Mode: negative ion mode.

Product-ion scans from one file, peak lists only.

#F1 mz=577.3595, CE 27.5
ABUNDANT [over 40%]: 59.012; 517.338
LESS ABUNDANT [10 to 40%]: 61.987; 71.012; 78.958; 101.023; 518.341
LOW ABUNDANCE [up to 10%]: 55.018; 73.028; 83.013; 85.028; 96.959; 99.007; 113.024; 125.023; 161.044; 171.005; 355.284

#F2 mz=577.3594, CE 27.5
ABUNDANT [over 40%]: 59.013; 517.338
LESS ABUNDANT [10 to 40%]: 71.013; 518.342
LOW ABUNDANCE [up to 10%]: 61.987; 73.028; 83.012; 85.028; 87.008; 89.023; 95.013; 99.008; 101.023; 113.023; 119.034; 159.029; 161.045; 355.285

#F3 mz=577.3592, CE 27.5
ABUNDANT [over 40%]: 59.012; 517.338
LESS ABUNDANT [10 to 40%]: 71.013; 101.023; 518.342
LOW ABUNDANCE [up to 10%]: 55.018; 57.033; 73.028; 83.013; 85.028; 89.023; 95.013; 99.008; 113.023; 159.029; 161.045; 355.286; 499.328

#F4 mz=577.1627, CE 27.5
ABUNDANT [over 40%]: 112.936; 577.163
LESS ABUNDANT [10 to 40%]: 209.118
LOW ABUNDANCE [up to 10%]: 59.012; 71.012; 79.956; 80.964; 83.049; 89.023; 96.959; 101.023; 113.023; 125.023; 169.014; 227.128; 253.093; 495.059; 497.061

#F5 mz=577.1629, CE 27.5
ABUNDANT [over 40%]: 112.936; 577.163
LESS ABUNDANT [10 to 40%]: 79.956; 96.959; 209.118
LOW ABUNDANCE [up to 10%]: 59.013; 71.012; 80.964; 83.049; 85.028; 89.023; 101.023; 125.023; 163.112; 169.013; 227.128; 314.997; 497.059

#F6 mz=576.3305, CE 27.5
ABUNDANT [over 40%]: 277.217; 502.294
LESS ABUNDANT [10 to 40%]: 59.013; 78.958; 80.964; 224.069
LOW ABUNDANCE [up to 10%]: 71.012; 78.985; 79.956; 94.980; 122.974; 152.996; 164.986; 168.042; 225.007; 242.080; 278.221; 503.297

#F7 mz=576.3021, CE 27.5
ABUNDANT [over 40%]: 61.987
LOW ABUNDANCE [up to 10%]: 59.012; 69.944; 277.217; 278.221; 279.223; 280.227

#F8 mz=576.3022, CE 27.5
ABUNDANT [over 40%]: 61.987
LOW ABUNDANCE [up to 10%]: 59.013; 277.217; 278.221; 279.224; 280.226

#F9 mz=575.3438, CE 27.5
ABUNDANT [over 40%]: 59.012; 515.322
LOW ABUNDANCE [up to 10%]: 60.016; 61.987; 71.013; 73.028; 83.013; 85.028; 89.023; 101.023; 113.023; 161.045; 353.270; 516.326

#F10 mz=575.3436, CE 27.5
ABUNDANT [over 40%]: 59.013; 515.323
LESS ABUNDANT [10 to 40%]: 71.013
LOW ABUNDANCE [up to 10%]: 60.016; 61.987; 73.028; 83.012; 85.028; 89.023; 99.008; 101.023; 113.023; 125.024; 149.045; 161.044; 213.186; 353.270; 516.326

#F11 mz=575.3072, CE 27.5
ABUNDANT [over 40%]: 71.013; 515.286
LESS ABUNDANT [10 to 40%]: 59.012; 73.028; 85.028; 89.023; 99.007; 101.023; 113.024; 161.045; 293.213; 383.244; 516.289
LOW ABUNDANCE [up to 10%]: 83.013; 96.959; 125.023; 253.094; 515.362

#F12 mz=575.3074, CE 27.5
ABUNDANT [over 40%]: 59.013; 71.013; 515.286
LESS ABUNDANT [10 to 40%]: 61.987; 73.028; 83.013; 85.028; 89.023; 101.023; 113.023; 131.034; 149.045; 161.044; 383.244; 516.290
LOW ABUNDANCE [up to 10%]: 99.008; 111.007; 125.023

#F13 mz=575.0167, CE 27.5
ABUNDANT [over 40%]: 314.997; 495.060
LESS ABUNDANT [10 to 40%]: 496.063
LOW ABUNDANCE [up to 10%]: 59.012; 71.012; 89.023; 96.959; 107.013; 151.003; 179.988; 180.996; 271.004; 287.002; 300.027; 313.989; 316.000; 333.007; 575.017

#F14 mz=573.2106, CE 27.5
ABUNDANT [over 40%]: 125.023; 169.013
LESS ABUNDANT [10 to 40%]: 59.013; 61.987; 71.013; 94.980; 95.012; 96.959; 107.013; 123.008; 300.999; 421.113
LOW ABUNDANCE [up to 10%]: 89.023; 101.023; 139.002; 166.998; 170.017; 275.020

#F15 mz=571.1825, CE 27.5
ABUNDANT [over 40%]: 125.023; 169.013; 571.181
LESS ABUNDANT [10 to 40%]: 107.013; 123.008; 124.016; 139.039; 168.006; 181.013; 183.029
LOW ABUNDANCE [up to 10%]: 59.012; 111.008; 138.031; 139.003; 140.011; 166.998; 197.045; 300.998

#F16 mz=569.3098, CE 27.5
ABUNDANT [over 40%]: 87.044; 569.314
LESS ABUNDANT [10 to 40%]: 59.012; 61.987; 71.013; 75.008; 89.023; 96.959; 101.023; 125.023; 169.013; 509.258; 533.333
LOW ABUNDANCE [up to 10%]: 73.028; 85.028; 113.023; 131.034; 510.264

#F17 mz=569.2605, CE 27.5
ABUNDANT [over 40%]: 59.012; 89.023; 167.107
LESS ABUNDANT [10 to 40%]: 71.012; 101.023; 113.023; 119.034; 179.055
LOW ABUNDANCE [up to 10%]: 61.987; 85.028; 125.023; 137.096; 161.045; 168.110; 169.013; 329.175; 347.186; 569.261

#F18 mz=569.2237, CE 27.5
ABUNDANT [over 40%]: 329.139; 377.160
LESS ABUNDANT [10 to 40%]: 125.023; 149.023; 150.031; 165.055; 169.014; 195.066; 314.116; 330.142
LOW ABUNDANCE [up to 10%]: 59.013; 164.047; 181.085; 193.013; 245.008; 300.999; 378.163; 417.141

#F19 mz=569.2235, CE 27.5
ABUNDANT [over 40%]: 329.139; 377.160
LESS ABUNDANT [10 to 40%]: 70.045; 123.007; 125.023; 149.024; 164.047; 165.055; 169.013; 195.066; 314.116; 330.143
LOW ABUNDANCE [up to 10%]: 71.012; 150.031; 181.086; 182.975; 301.000; 378.165

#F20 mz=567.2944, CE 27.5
ABUNDANT [over 40%]: 59.013; 61.987; 71.012; 101.023; 151.002; 169.013; 435.296
LESS ABUNDANT [10 to 40%]: 73.028; 83.012; 85.028; 89.023; 99.008; 111.007; 113.023; 125.023; 155.107; 161.045; 531.319

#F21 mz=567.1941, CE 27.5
ABUNDANT [over 40%]: 80.964; 323.168
LESS ABUNDANT [10 to 40%]: 59.013; 485.222; 567.188
LOW ABUNDANCE [up to 10%]: 61.987; 71.013; 74.990; 96.959; 101.023; 113.041; 125.023; 165.128; 169.013; 191.144; 289.181; 324.172; 486.225

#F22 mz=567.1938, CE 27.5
ABUNDANT [over 40%]: 80.964; 323.168
LESS ABUNDANT [10 to 40%]: 289.181; 485.222; 567.194
LOW ABUNDANCE [up to 10%]: 59.013; 71.013; 74.990; 89.023; 101.023; 113.042; 165.127; 191.143; 245.191; 291.196; 324.172; 365.178; 486.224

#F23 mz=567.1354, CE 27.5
ABUNDANT [over 40%]: 125.023; 169.013; 567.136
LESS ABUNDANT [10 to 40%]: 59.012; 107.013; 211.024; 313.057; 465.067
LOW ABUNDANCE [up to 10%]: 123.008; 123.044; 135.044; 151.003; 165.055; 168.005; 271.046; 295.045; 397.114; 415.124

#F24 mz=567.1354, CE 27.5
ABUNDANT [over 40%]: 125.023; 169.013; 567.135
LESS ABUNDANT [10 to 40%]: 101.060; 415.125
LOW ABUNDANCE [up to 10%]: 59.013; 71.012; 107.013; 116.927; 123.008; 139.003; 151.003; 168.006; 170.017; 211.024; 300.028; 315.051; 397.113

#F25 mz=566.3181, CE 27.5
ABUNDANT [over 40%]: 61.987
LOW ABUNDANCE [up to 10%]: 59.012; 71.013; 101.023; 506.340

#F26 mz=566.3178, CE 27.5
ABUNDANT [over 40%]: 61.987
LOW ABUNDANCE [up to 10%]: 59.013; 71.013; 85.028; 101.023; 125.023; 151.003; 169.013; 507.355

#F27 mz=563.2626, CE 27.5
ABUNDANT [over 40%]: 59.012; 79.956
LESS ABUNDANT [10 to 40%]: 61.987; 63.961; 71.012; 85.028; 89.023; 96.959; 101.023; 125.024; 291.197; 321.146; 329.065; 341.271; 503.321; 517.341
LOW ABUNDANCE [up to 10%]: 119.034; 269.706

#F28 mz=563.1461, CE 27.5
ABUNDANT [over 40%]: 72.992; 133.013
LESS ABUNDANT [10 to 40%]: 59.012; 60.992; 89.023; 115.002; 145.013; 221.030
LOW ABUNDANCE [up to 10%]: 71.012; 75.007; 80.056; 99.007; 105.018; 117.018; 134.017; 135.029; 161.008; 282.890

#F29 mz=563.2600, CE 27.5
ABUNDANT [over 40%]: 78.958; 152.995; 245.043; 253.217; 481.257
LESS ABUNDANT [10 to 40%]: 171.005; 267.011; 482.260
LOW ABUNDANCE [up to 10%]: 96.968; 120.953; 136.948; 153.999; 192.975; 227.032; 246.046; 254.220; 268.016; 327.032

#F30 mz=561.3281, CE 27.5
ABUNDANT [over 40%]: 59.013; 71.012; 89.023; 101.023
LESS ABUNDANT [10 to 40%]: 85.028; 113.023; 119.034; 161.044; 171.102; 339.254; 501.308
LOW ABUNDANCE [up to 10%]: 61.987; 73.028; 96.959; 125.023; 143.034; 179.056; 502.310

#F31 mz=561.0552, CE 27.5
ABUNDANT [over 40%]: 96.959
LOW ABUNDANCE [up to 10%]: 79.956

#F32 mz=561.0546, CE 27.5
ABUNDANT [over 40%]: 96.959
LOW ABUNDANCE [up to 10%]: 79.956; 316.022; 463.089

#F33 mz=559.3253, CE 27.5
ABUNDANT [over 40%]: 559.325
LESS ABUNDANT [10 to 40%]: 59.013; 523.348
LOW ABUNDANCE [up to 10%]: 61.987; 71.013; 85.028; 89.023; 96.959; 101.023; 113.023; 123.008; 125.023; 169.013; 300.027; 300.999; 315.051; 332.090; 447.096

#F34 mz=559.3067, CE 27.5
ABUNDANT [over 40%]: 59.013; 559.313
LESS ABUNDANT [10 to 40%]: 61.987; 71.013; 73.028; 89.023; 96.959; 101.023; 113.023; 119.034; 125.023; 139.112; 169.013; 183.102; 225.113; 243.123; 499.290; 521.333

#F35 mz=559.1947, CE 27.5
ABUNDANT [over 40%]: 125.023; 169.013; 300.999; 314.997; 479.066
LESS ABUNDANT [10 to 40%]: 95.013; 96.959; 107.013; 111.008; 123.008; 151.003; 166.997; 187.002; 245.009; 270.990; 275.019; 299.991; 452.533

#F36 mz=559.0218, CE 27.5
ABUNDANT [over 40%]: 389.034; 479.065
LESS ABUNDANT [10 to 40%]: 165.001; 359.023; 480.069
LOW ABUNDANCE [up to 10%]: 125.023; 151.003; 163.003; 165.018; 193.014; 223.024; 317.012; 329.013; 330.020; 390.036; 401.033; 461.057; 559.021

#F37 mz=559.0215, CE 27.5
ABUNDANT [over 40%]: 314.997; 479.065
LESS ABUNDANT [10 to 40%]: 151.003; 480.068
LOW ABUNDANCE [up to 10%]: 59.012; 107.013; 125.023; 169.013; 178.980; 179.988; 180.996; 287.001; 300.027; 300.999; 313.989; 316.000; 333.008; 559.023

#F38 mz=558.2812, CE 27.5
ABUNDANT [over 40%]: 279.233
LESS ABUNDANT [10 to 40%]: 476.278
LOW ABUNDANCE [up to 10%]: 78.958; 140.011; 152.994; 196.037; 214.048; 280.236; 477.284

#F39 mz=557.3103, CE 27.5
ABUNDANT [over 40%]: 521.333; 557.310
LESS ABUNDANT [10 to 40%]: 59.013; 71.013; 89.023; 123.008; 125.023; 149.024; 150.032; 151.003; 166.063; 169.013; 288.999; 300.999; 382.031; 410.027; 411.036; 509.218

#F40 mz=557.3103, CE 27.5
ABUNDANT [over 40%]: 521.333; 557.310
LESS ABUNDANT [10 to 40%]: 59.013; 71.013; 89.023; 123.008; 125.023; 149.024; 150.032; 151.003; 166.063; 169.013; 288.999; 300.999; 382.031; 410.027; 411.036; 509.218

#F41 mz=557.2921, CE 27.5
ABUNDANT [over 40%]: 59.013; 497.275
LESS ABUNDANT [10 to 40%]: 71.013; 89.023; 101.023; 119.034; 317.211; 335.223
LOW ABUNDANCE [up to 10%]: 83.049; 85.028; 113.023; 153.091; 161.044; 165.091; 167.107; 498.280; 519.317; 521.333

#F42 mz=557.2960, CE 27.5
ABUNDANT [over 40%]: 59.013
LESS ABUNDANT [10 to 40%]: 71.013; 89.023; 119.034
LOW ABUNDANCE [up to 10%]: 72.992; 85.028; 101.023; 113.023; 125.024; 131.034; 143.034; 161.044; 169.013; 179.055; 497.275; 498.280; 521.332; 522.336

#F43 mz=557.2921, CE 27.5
ABUNDANT [over 40%]: 59.013; 497.275
LESS ABUNDANT [10 to 40%]: 71.013; 89.023; 101.023; 119.034; 317.211; 335.223
LOW ABUNDANCE [up to 10%]: 83.049; 85.028; 113.023; 153.091; 161.044; 165.091; 167.107; 498.280; 519.317; 521.333

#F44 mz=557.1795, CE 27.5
ABUNDANT [over 40%]: 59.012; 89.023; 125.023; 169.014; 300.998; 341.140
LESS ABUNDANT [10 to 40%]: 71.013; 101.023; 107.012; 119.034; 123.008; 151.002; 166.997; 179.055; 181.013; 311.091; 326.115; 557.178

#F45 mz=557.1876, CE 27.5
ABUNDANT [over 40%]: 125.023; 169.013
LOW ABUNDANCE [up to 10%]: 59.013; 69.033; 97.028; 123.008; 126.026; 168.006; 170.017; 183.102; 193.014; 211.024; 225.112; 243.124; 387.166; 521.205; 557.186

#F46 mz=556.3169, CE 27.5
ABUNDANT [over 40%]: 281.248
LESS ABUNDANT [10 to 40%]: 59.013; 80.964; 506.325
LOW ABUNDANCE [up to 10%]: 78.958; 79.956; 94.980; 134.974; 148.991; 152.985; 152.995; 164.986; 168.042; 225.007; 242.079; 256.236; 282.252; 507.328

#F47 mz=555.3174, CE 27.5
ABUNDANT [over 40%]: 59.013
LOW ABUNDANCE [up to 10%]: 60.016; 71.013; 73.028; 85.028; 101.023; 113.023; 161.045; 495.297; 519.315

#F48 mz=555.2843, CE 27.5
ABUNDANT [over 40%]: 80.964; 555.284
LESS ABUNDANT [10 to 40%]: 79.956; 94.980; 164.985; 225.007
LOW ABUNDANCE [up to 10%]: 71.012; 78.985; 85.028; 87.007; 106.980; 122.975; 125.023; 134.975; 148.990; 152.985; 206.997; 299.044

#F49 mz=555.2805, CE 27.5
ABUNDANT [over 40%]: 59.013; 333.207
LESS ABUNDANT [10 to 40%]: 61.987; 71.012; 99.044; 153.091; 289.217
LOW ABUNDANCE [up to 10%]: 85.028; 89.023; 101.023; 113.023; 151.075; 165.092; 167.107; 259.207; 334.210; 357.207; 495.291

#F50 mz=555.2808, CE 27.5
ABUNDANT [over 40%]: 59.013
LESS ABUNDANT [10 to 40%]: 71.013; 315.196; 333.207; 495.260
LOW ABUNDANCE [up to 10%]: 61.987; 79.956; 85.028; 87.044; 89.023; 96.959; 99.044; 101.023; 113.023; 149.096; 334.211; 496.264; 509.258

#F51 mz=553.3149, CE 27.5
ABUNDANT [over 40%]: 59.013; 553.321
LESS ABUNDANT [10 to 40%]: 61.987; 96.959; 125.023; 169.014; 300.998
LOW ABUNDANCE [up to 10%]: 71.013; 79.956; 80.964; 89.023; 101.023; 123.007; 124.017; 170.017; 199.841; 359.680; 506.375

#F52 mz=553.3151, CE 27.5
ABUNDANT [over 40%]: 59.013; 169.014; 553.317
LESS ABUNDANT [10 to 40%]: 61.987; 71.013; 79.956; 96.959; 101.023; 107.013; 123.008; 125.023; 134.036; 151.003; 300.998; 355.248
LOW ABUNDANCE [up to 10%]: 87.008; 139.002; 412.272

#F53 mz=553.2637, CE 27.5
ABUNDANT [over 40%]: 59.013
LESS ABUNDANT [10 to 40%]: 71.013; 89.023; 101.023; 493.244
LOW ABUNDANCE [up to 10%]: 61.987; 73.028; 85.028; 113.023; 119.034; 125.023; 134.036; 143.034; 161.045; 169.014; 179.055; 301.000; 494.247

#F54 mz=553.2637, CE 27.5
ABUNDANT [over 40%]: 59.013
LESS ABUNDANT [10 to 40%]: 71.013; 89.023; 101.023; 493.244
LOW ABUNDANCE [up to 10%]: 61.987; 85.028; 87.008; 113.023; 119.034; 125.023; 143.034; 161.045; 169.013; 179.055; 331.191; 355.249; 494.246

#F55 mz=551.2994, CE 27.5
ABUNDANT [over 40%]: 59.013; 123.008; 125.023; 169.014
LESS ABUNDANT [10 to 40%]: 61.987; 71.012; 79.956; 89.023; 96.959; 101.023; 107.013; 140.010; 151.003; 155.106; 168.005; 211.024; 300.999; 329.270

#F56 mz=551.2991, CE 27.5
ABUNDANT [over 40%]: 59.012; 71.012; 125.023; 169.013
LESS ABUNDANT [10 to 40%]: 61.987; 85.028; 89.023; 95.013; 96.959; 101.023; 107.013; 113.023; 123.008; 151.003; 279.014; 300.999; 419.300
LOW ABUNDANCE [up to 10%]: 73.028

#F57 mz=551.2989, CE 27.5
ABUNDANT [over 40%]: 59.013; 61.987; 78.958; 96.959; 255.233; 309.206; 442.210
LESS ABUNDANT [10 to 40%]: 52.040; 114.982; 169.011

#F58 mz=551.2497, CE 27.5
ABUNDANT [over 40%]: 551.249
LESS ABUNDANT [10 to 40%]: 59.013; 123.008; 125.023; 151.003; 169.014
LOW ABUNDANCE [up to 10%]: 71.013; 89.023; 96.959; 101.023; 107.013; 111.008; 139.003; 140.011; 141.018; 168.006; 211.024; 491.230

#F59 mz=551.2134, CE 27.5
ABUNDANT [over 40%]: 119.049; 163.039
LESS ABUNDANT [10 to 40%]: 551.213
LOW ABUNDANCE [up to 10%]: 59.012; 71.013; 73.028; 83.013; 101.023; 116.927; 120.052; 139.112; 164.043; 169.013; 183.102; 225.113; 243.123; 387.166; 389.216

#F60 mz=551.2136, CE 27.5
ABUNDANT [over 40%]: 119.049; 163.039
LESS ABUNDANT [10 to 40%]: 59.013; 551.213
LOW ABUNDANCE [up to 10%]: 71.012; 73.028; 83.013; 101.023; 120.053; 125.024; 139.112; 164.043; 169.013; 182.021; 183.102; 225.112; 243.124; 387.166

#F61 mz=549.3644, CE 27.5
ABUNDANT [over 40%]: 59.013; 71.013
LESS ABUNDANT [10 to 40%]: 73.028; 85.028; 89.023; 101.023; 113.023; 161.045; 327.291; 489.342
LOW ABUNDANCE [up to 10%]: 70.061; 83.013; 99.007; 119.034; 159.029; 179.055; 217.002; 490.346

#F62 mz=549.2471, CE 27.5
ABUNDANT [over 40%]: 59.012; 513.270; 549.245
LESS ABUNDANT [10 to 40%]: 61.987; 71.012; 73.028; 85.028; 89.023; 101.023; 113.023; 149.045; 169.013; 174.991; 217.002; 514.272
LOW ABUNDANCE [up to 10%]: 99.008; 206.072; 381.228

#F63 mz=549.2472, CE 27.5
ABUNDANT [over 40%]: 59.013; 513.270; 549.241
LESS ABUNDANT [10 to 40%]: 61.987; 71.013; 73.028; 85.028; 89.023; 96.959; 99.008; 101.023; 113.023; 125.023; 169.014; 381.227; 514.276
LOW ABUNDANCE [up to 10%]: 367.375; 489.345

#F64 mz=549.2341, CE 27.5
ABUNDANT [over 40%]: 549.234
LESS ABUNDANT [10 to 40%]: 123.008; 125.023; 151.003; 169.013
LOW ABUNDANCE [up to 10%]: 59.012; 71.013; 85.028; 95.013; 101.023; 107.013; 111.008; 139.003; 140.011; 141.018; 168.006; 211.024; 271.046

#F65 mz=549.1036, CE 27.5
ABUNDANT [over 40%]: 121.028; 165.018
LESS ABUNDANT [10 to 40%]: 549.104
LOW ABUNDANCE [up to 10%]: 59.012; 77.038; 122.032; 166.022; 181.065; 197.060; 225.056; 313.071; 334.075; 417.097; 505.113

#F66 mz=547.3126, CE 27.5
ABUNDANT [over 40%]: 59.012; 71.013; 101.023; 363.202; 547.314
LESS ABUNDANT [10 to 40%]: 73.028; 85.028; 89.023; 113.023; 161.045; 364.206; 385.261
LOW ABUNDANCE [up to 10%]: 83.013; 96.959; 99.007; 119.034; 125.023; 169.014

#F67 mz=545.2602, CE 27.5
ABUNDANT [over 40%]: 545.260
LESS ABUNDANT [10 to 40%]: 59.013; 71.013; 89.023; 99.008; 101.023
LOW ABUNDANCE [up to 10%]: 72.992; 73.028; 83.013; 85.028; 96.959; 113.023; 119.034; 125.023; 131.034; 191.055; 309.207; 413.218

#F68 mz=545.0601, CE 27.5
ABUNDANT [over 40%]: 96.959
LOW ABUNDANCE [up to 10%]: 79.956; 169.014; 327.051

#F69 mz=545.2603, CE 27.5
ABUNDANT [over 40%]: 545.260
LESS ABUNDANT [10 to 40%]: 59.013; 71.012; 89.023; 96.959; 101.023
LOW ABUNDANCE [up to 10%]: 73.028; 83.013; 85.028; 87.008; 97.028; 99.007; 111.008; 113.023; 125.024; 131.034; 169.013; 235.171

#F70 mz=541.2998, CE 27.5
ABUNDANT [over 40%]: 59.012
LESS ABUNDANT [10 to 40%]: 71.012; 89.023
LOW ABUNDANCE [up to 10%]: 60.016; 85.028; 101.023; 113.023; 119.034; 131.034; 143.033; 161.045; 179.055; 503.326; 541.306

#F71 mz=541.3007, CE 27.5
ABUNDANT [over 40%]: 59.013
LESS ABUNDANT [10 to 40%]: 71.013; 89.023
LOW ABUNDANCE [up to 10%]: 61.987; 79.956; 85.028; 87.008; 96.959; 101.023; 113.023; 119.034; 123.008; 125.024; 143.034; 161.045; 169.014; 179.055; 301.000

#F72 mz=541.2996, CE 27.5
ABUNDANT [over 40%]: 59.013
LESS ABUNDANT [10 to 40%]: 71.012; 89.023
LOW ABUNDANCE [up to 10%]: 85.028; 101.023; 113.023; 119.034; 143.034; 161.044; 179.055; 503.324

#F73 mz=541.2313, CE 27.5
ABUNDANT [over 40%]: 389.218; 541.229
LESS ABUNDANT [10 to 40%]: 59.012; 71.013; 123.007; 125.023; 169.013
LOW ABUNDANCE [up to 10%]: 61.987; 79.956; 85.028; 89.023; 96.959; 101.023; 113.023; 139.003; 151.003; 227.165; 390.222

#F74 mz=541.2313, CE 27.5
ABUNDANT [over 40%]: 389.218; 541.229
LESS ABUNDANT [10 to 40%]: 59.012; 71.013; 123.007; 125.023; 169.013
LOW ABUNDANCE [up to 10%]: 61.987; 79.956; 85.028; 89.023; 96.959; 101.023; 113.023; 139.003; 151.003; 227.165; 390.222
